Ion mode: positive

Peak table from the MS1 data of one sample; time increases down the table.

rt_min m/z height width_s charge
15.17 111.324 1.0e1 3 -
15.17 149.030 7.1e0 4 -
15.18 522.500 2.2e1 7 -
15.20 564.553 2.4e1 5 -
15.20 534.510 2.1e1 9 -
15.20 576.551 2.3e1 7 -
15.20 158.964 2.2e1 13 -
15.20 607.601 1.0e1 10 -
15.20 528.555 9.1e0 7 -
15.20 647.624 7.1e0 5 -
15.21 510.511 3.4e1 10 -
15.21 313.907 3.1e1 8 -
15.21 313.277 2.0e1 6 -
15.21 592.581 1.7e1 5 -
15.21 112.352 5.1e0 3 -
15.22 183.967 2.0e1 4 -
15.22 620.618 2.0e1 7 -
15.22 295.901 1.2e1 3 -
15.22 537.517 1.1e1 5 -
15.23 506.475 1.6e1 5 -
15.23 102.509 1.4e1 6 -
15.23 110.524 1.2e1 15 -
15.23 579.586 1.1e1 6 -
15.23 304.899 1.0e1 4 -
15.24 114.018 3.2e1 16 -
15.24 117.964 2.5e1 22 -
15.24 247.881 1.4e1 6 -
15.24 652.670 1.3e1 3 -
15.24 644.620 1.2e1 4 -
15.24 112.151 8.7e0 3 -
15.25 592.587 2.1e1 5 -
15.25 546.522 1.4e1 4 -
15.25 468.469 1.0e1 3 -
15.25 102.128 1.6e1 4 -
15.25 633.636 1.3e1 4 -
15.25 109.524 1.3e1 16 -
15.25 105.956 1.3e1 3 -
15.25 479.498 9.3e0 6 -
15.26 715.205 1.8e1 6 -
15.26 124.963 1.7e1 7 -
